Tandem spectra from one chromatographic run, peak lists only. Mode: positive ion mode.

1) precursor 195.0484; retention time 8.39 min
MZ = np.array([104.986, 105.032, 114.941, 144.003, 147.983, 152.958, 153.010, 165.990, 166.043, 167.072, 167.972, 178.999, 179.975, 182.101])
height = np.array([1315, 9999, 1473, 1134, 1383, 1361, 1361, 1179, 1157, 2607, 1088, 4760, 1224, 1088])

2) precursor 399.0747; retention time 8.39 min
MZ = np.array([105.031, 149.060, 160.991, 162.006, 179.001, 197.013, 215.027, 332.922, 334.089, 339.128, 356.989, 371.080, 395.970, 399.076])
height = np.array([1538, 1538, 1784, 1030, 3134, 2148, 2279, 2032, 1030, 1161, 1161, 3208, 1059, 9999])

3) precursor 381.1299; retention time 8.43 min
MZ = np.array([126.098, 178.988, 203.115, 268.962, 283.113, 313.203, 313.912, 321.047, 331.223, 341.018, 341.216, 358.016, 359.011, 381.131])
height = np.array([648, 616, 818, 616, 606, 871, 669, 701, 744, 807, 606, 712, 680, 9999])

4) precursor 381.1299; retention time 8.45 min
MZ = np.array([130.999, 154.936, 176.058, 226.222, 230.891, 234.931, 284.931, 285.072, 302.906, 330.092, 343.127, 355.130, 364.292, 381.133])
height = np.array([1052, 1485, 1052, 1252, 985, 1069, 1119, 1035, 1069, 1035, 1035, 1135, 985, 9999])

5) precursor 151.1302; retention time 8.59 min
MZ = np.array([120.079, 134.096, 135.104, 136.107, 151.130])
height = np.array([1097, 2954, 9999, 1042, 1439])

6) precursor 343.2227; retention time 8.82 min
MZ = np.array([170.939, 171.924, 197.004, 257.976, 260.042, 269.103, 277.960, 283.171, 286.283, 304.193, 314.989, 317.168, 341.210, 343.223])
height = np.array([1200, 1473, 1179, 1242, 1327, 1074, 1263, 1221, 1432, 1179, 1116, 1221, 2610, 9999])

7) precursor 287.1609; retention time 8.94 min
MZ = np.array([85.944, 114.917, 140.916, 144.109, 163.975, 175.122, 243.072, 253.140, 257.050, 265.138, 269.179, 279.079, 285.214, 287.160])
height = np.array([854, 732, 813, 759, 1057, 894, 962, 1016, 962, 759, 759, 867, 1395, 9999])

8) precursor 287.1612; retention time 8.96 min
MZ = np.array([121.106, 135.078, 162.899, 183.994, 217.155, 222.139, 224.984, 231.170, 240.097, 244.887, 263.100, 271.160, 285.281, 287.162])
height = np.array([997, 966, 1012, 889, 936, 981, 905, 889, 1288, 828, 951, 843, 889, 9999])

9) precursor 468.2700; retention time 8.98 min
MZ = np.array([109.100, 239.033, 239.933, 245.230, 310.985, 325.071, 325.271, 327.249, 328.254, 335.196, 374.928, 395.052, 409.425, 466.285])
height = np.array([682, 682, 821, 724, 724, 864, 1462, 9999, 1894, 835, 807, 878, 821, 724])

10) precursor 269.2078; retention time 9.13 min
MZ = np.array([104.107, 135.931, 137.128, 158.041, 180.956, 185.078, 185.127, 190.948, 197.013, 207.094, 212.143, 248.159, 253.194, 269.208])
height = np.array([1221, 1242, 1389, 1537, 1074, 1200, 1327, 1158, 1116, 1305, 1516, 1242, 1137, 9999])

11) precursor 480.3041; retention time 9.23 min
MZ = np.array([95.080, 165.160, 221.120, 225.946, 264.907, 339.287, 340.289, 368.936, 373.942, 396.030, 414.855, 428.200, 450.909, 473.659])
height = np.array([975, 1041, 1025, 1471, 1107, 9999, 2793, 926, 959, 942, 1157, 959, 992, 1058])

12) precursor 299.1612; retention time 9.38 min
MZ = np.array([185.097, 187.951, 209.095, 211.063, 225.086, 257.253, 258.247, 258.278, 274.081, 276.879, 282.193, 282.283, 297.235, 299.160])
height = np.array([855, 773, 936, 841, 882, 950, 1085, 3066, 936, 1139, 773, 828, 828, 9999])

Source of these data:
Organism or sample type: Veillonella oral taxon 158
Instrument: maXis
Sample: material: biofilm extract
Project: LCMS data from oral isolates during in vitro metabolism of sugar and lactate
